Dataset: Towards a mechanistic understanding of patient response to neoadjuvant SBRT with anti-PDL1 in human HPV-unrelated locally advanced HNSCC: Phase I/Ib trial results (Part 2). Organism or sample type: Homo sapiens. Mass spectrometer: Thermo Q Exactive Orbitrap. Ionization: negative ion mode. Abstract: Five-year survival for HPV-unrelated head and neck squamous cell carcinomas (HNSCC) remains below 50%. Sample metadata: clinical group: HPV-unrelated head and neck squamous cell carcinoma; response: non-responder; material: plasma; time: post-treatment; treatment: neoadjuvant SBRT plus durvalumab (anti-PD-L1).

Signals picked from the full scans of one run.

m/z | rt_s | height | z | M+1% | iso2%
176.001 | 35 | 1.2e5 | - | - | -
291.498 | 35 | 1.2e5 | - | - | -
87.030 | 35 | 1.2e5 | - | - | -
855.205 | 35 | 1.0e5 | - | - | -
228.075 | 35 | 1.0e5 | - | - | -
140.001 | 35 | 7.2e4 | - | - | -
173.092 | 35 | 1.9e5 | - | - | -
90.008 | 35 | 1.8e5 | - | - | -
246.085 | 35 | 1.7e5 | - | - | -
98.963 | 35 | 1.7e5 | - | - | -
96.008 | 35 | 1.7e5 | - | - | -
160.976 | 35 | 1.6e5 | - | - | -
97.958 | 35 | 1.6e5 | - | - | -
627.113 | 35 | 1.6e5 | - | - | -
189.087 | 35 | 1.6e5 | - | - | -
239.034 | 35 | 1.5e5 | - | - | -
288.026 | 35 | 1.4e5 | - | - | -
345.025 | 35 | 1.4e5 | - | - | -
226.975 | 35 | 1.3e5 | - | - | -
240.036 | 35 | 1.3e5 | - | - | -
311.020 | 35 | 1.2e5 | - | - | -
316.022 | 35 | 1.2e5 | - | - | -
214.003 | 35 | 1.1e5 | - | - | -
66.008 | 35 | 1.0e5 | - | - | -
114.932 | 35 | 1.0e5 | - | - | -
227.982 | 35 | 1.0e5 | - | - | -
108.036 | 35 | 9.5e4 | - | - | -
337.020 | 35 | 7.7e4 | - | - | -
651.079 | 36 | 1.9e5 | 2 | 122 | -
477.076 | 36 | 1.8e5 | - | - | -
496.045 | 36 | 1.8e5 | - | - | -
663.061 | 36 | 1.6e5 | - | - | -
174.979 | 36 | 1.5e5 | - | - | -
305.062 | 36 | 1.3e5 | - | - | -
697.014 | 36 | 1.3e5 | - | - | -
619.105 | 36 | 1.2e5 | - | - | -
505.988 | 36 | 1.2e5 | - | - | -
171.019 | 36 | 1.1e5 | - | - | -
159.968 | 36 | 1.1e5 | - | - | -
231.062 | 36 | 1.0e5 | - | - | -
141.066 | 36 | 9.3e4 | - | - | -
77.296 | 36 | 8.9e4 | - | - | -
158.938 | 36 | 8.9e4 | - | - | -
659.569 | 36 | 1.8e5 | - | - | -
253.809 | 36 | 8.2e4 | - | - | -
187.009 | 37 | 1.7e5 | - | - | -
462.067 | 37 | 1.3e5 | - | - | -
545.105 | 37 | 1.2e5 | - | - | -
503.035 | 37 | 9.7e4 | - | - | -
564.118 | 37 | 7.6e4 | - | - | -
741.066 | 37 | 1.6e5 | - | - | -
340.014 | 37 | 9.4e4 | - | - | -
142.899 | 37 | 6.4e4 | - | - | -
121.039 | 37 | 5.4e4 | - | - | -
124.014 | 37 | 4.9e4 | - | - | -
543.037 | 37 | 1.7e5 | - | - | -
135.893 | 37 | 1.7e5 | - | - | -
88.986 | 37 | 1.6e5 | - | - | -
259.022 | 37 | 1.0e5 | - | - | -
115.002 | 37 | 9.8e4 | - | - | -
321.966 | 37 | 8.8e4 | - | - | -
153.867 | 37 | 8.0e4 | - | - | -
155.864 | 37 | 6.1e4 | - | - | -
200.836 | 37 | 6.0e4 | - | - | -
65.997 | 37 | 4.9e4 | - | - | -
102.055 | 37 | 1.6e5 | - | - | -
185.056 | 37 | 1.6e5 | - | - | -
229.082 | 37 | 9.8e4 | - | - | -
171.005 | 37 | 9.2e4 | - | - | -
162.964 | 37 | 7.3e4 | - | - | -
220.886 | 37 | 6.3e4 | - | - | -
126.029 | 37 | 5.0e4 | - | - | -
308.099 | 38 | 1.4e5 | - | - | -
112.039 | 38 | 1.3e5 | - | - | -
102.018 | 38 | 9.9e4 | - | - | -
250.860 | 38 | 1.4e5 | - | - | -
248.863 | 38 | 1.2e5 | - | - | -
187.876 | 38 | 1.9e5 | - | - | -
176.927 | 39 | 1.8e5 | - | - | -
103.951 | 39 | 1.7e5 | - | - | -
134.035 | 39 | 9.5e4 | - | - | -
499.040 | 39 | 1.9e5 | - | - | -
364.961 | 39 | 1.8e5 | - | - | -
296.952 | 39 | 1.8e5 | - | - | -
485.023 | 39 | 1.7e5 | - | - | -
142.011 | 39 | 1.7e5 | - | - | -
186.956 | 39 | 1.7e5 | - | - | -
389.005 | 39 | 1.6e5 | - | - | -
147.995 | 39 | 1.6e5 | - | - | -
432.965 | 39 | 1.3e5 | - | - | -
126.002 | 39 | 1.3e5 | - | - | -
187.000 | 39 | 1.2e5 | - | - | -
172.022 | 39 | 1.1e5 | - | - | -
353.010 | 39 | 9.4e4 | - | - | -
336.947 | 39 | 8.9e4 | - | - | -
137.034 | 39 | 8.6e4 | - | - | -
148.050 | 39 | 7.5e4 | - | - | -
416.953 | 40 | 1.8e5 | - | - | -
334.050 | 40 | 1.7e5 | - | - | -
206.010 | 40 | 1.6e5 | - | - | -
380.952 | 40 | 1.6e5 | - | - | -
277.033 | 40 | 1.6e5 | - | - | -
261.059 | 40 | 1.6e5 | - | - | -
227.076 | 40 | 1.6e5 | - | - | -
99.007 | 40 | 1.5e5 | - | - | -
498.956 | 40 | 1.5e5 | - | - | -
402.037 | 40 | 1.4e5 | - | - | -
391.071 | 40 | 1.4e5 | - | - | -
542.961 | 40 | 1.4e5 | - | - | -
238.030 | 40 | 1.4e5 | - | - | -
416.052 | 40 | 1.4e5 | - | - | -
125.023 | 40 | 1.4e5 | - | - | -
260.975 | 40 | 1.4e5 | - | - | -
594.976 | 40 | 1.3e5 | - | - | -
271.006 | 40 | 1.2e5 | - | - | -
377.055 | 40 | 1.2e5 | - | - | -
580.959 | 40 | 1.1e5 | - | - | -
433.012 | 40 | 1.1e5 | - | - | -
350.945 | 40 | 1.1e5 | - | - | -
610.949 | 40 | 9.5e4 | - | - | -
402.938 | 40 | 8.2e4 | - | - | -
350.924 | 40 | 8.2e4 | - | - | -
624.964 | 40 | 6.7e4 | - | - | -
692.951 | 40 | 6.3e4 | - | - | -
236.065 | 40 | 1.4e5 | - | - | -
172.014 | 40 | 1.8e5 | - | - | -
264.046 | 40 | 1.2e5 | - | - | -
142.050 | 40 | 1.2e5 | - | - | -
120.011 | 40 | 1.1e5 | - | - | -
144.065 | 40 | 6.8e4 | - | - | -
260.023 | 41 | 1.8e5 | - | - | -
360.065 | 41 | 1.5e5 | - | - | -
165.004 | 41 | 1.3e5 | - | - | -
73.028 | 41 | 1.2e5 | - | - | -
147.065 | 41 | 1.0e5 | - | - | -
100.039 | 41 | 6.7e4 | - | - | -
369.983 | 41 | 5.9e4 | - | - | -
498.056 | 41 | 5.4e4 | - | - | -
165.041 | 41 | 1.7e5 | - | - | -
253.093 | 41 | 1.6e5 | - | - | -
174.029 | 41 | 1.3e5 | - | - | -
158.988 | 41 | 1.1e5 | - | - | -
168.077 | 41 | 1.0e5 | - | - | -
378.055 | 41 | 9.2e4 | - | - | -
286.997 | 41 | 7.3e4 | - | - | -
322.994 | 41 | 6.1e4 | - | - | -
230.996 | 41 | 5.4e4 | - | - | -
716.997 | 41 | 1.7e5 | - | - | -
650.967 | 41 | 1.5e5 | - | - | -
100.932 | 41 | 1.3e5 | - | - | -
582.980 | 41 | 1.1e5 | - | - | -
664.983 | 41 | 7.3e4 | - | - | -
390.982 | 41 | 7.0e4 | - | - | -
130.943 | 41 | 6.5e4 | - | - | -
799.000 | 41 | 6.3e4 | - | - | -
746.986 | 41 | 3.7e4 | - | - | -
649.009 | 42 | 1.9e5 | - | - | -
568.964 | 42 | 1.8e5 | - | - | -
633.035 | 42 | 1.7e5 | - | - | -
701.023 | 42 | 1.5e5 | 1 | 26 | -
732.970 | 42 | 8.4e4 | - | - | -
769.010 | 42 | 5.6e4 | - | - | -
868.946 | 42 | 4.8e4 | - | - | -
687.007 | 42 | 1.6e5 | - | - | -
718.955 | 42 | 1.4e5 | - | - | -
672.991 | 42 | 1.4e5 | - | - | -
500.977 | 42 | 1.3e5 | - | - | -
622.936 | 42 | 9.3e4 | - | - | -
227.101 | 42 | 8.5e4 | - | - | -
770.969 | 42 | 8.4e4 | - | - | -
731.012 | 42 | 6.7e4 | - | - | -
157.993 | 42 | 6.2e4 | - | - | -
783.026 | 42 | 3.8e4 | - | - | -
866.988 | 42 | 3.4e4 | - | - | -
404.958 | 42 | 1.9e5 | - | - | -
554.949 | 42 | 1.8e5 | - | - | -
590.988 | 42 | 1.7e5 | - | - | -
688.965 | 42 | 1.7e5 | 1 | 19 | -
418.974 | 42 | 1.6e5 | - | - | -
213.085 | 42 | 1.5e5 | - | - | -
636.952 | 42 | 1.5e5 | 1 | 16 | 15
456.017 | 42 | 1.4e5 | 1 | 23 | -
472.946 | 42 | 1.3e5 | - | - | -
540.933 | 42 | 1.2e5 | - | - | -
592.947 | 42 | 1.1e5 | - | - | -
674.950 | 42 | 1.1e5 | - | - | -
336.971 | 42 | 9.8e4 | - | - | -
704.939 | 42 | 8.6e4 | - | - | -
784.984 | 42 | 8.5e4 | - | - | -
322.955 | 42 | 7.8e4 | - | - | -
800.958 | 42 | 6.3e4 | - | - | -
584.939 | 42 | 4.9e4 | - | - | -
852.971 | 42 | 4.6e4 | - | - | -
754.995 | 42 | 4.6e4 | - | - | -
295.089 | 42 | 4.0e4 | - | - | -
570.922 | 42 | 3.8e4 | - | - | -
544.920 | 42 | 3.8e4 | - | - | -
254.944 | 42 | 3.8e4 | - | - | -
500.915 | 42 | 3.6e4 | - | - | -
418.912 | 42 | 3.2e4 | - | - | -
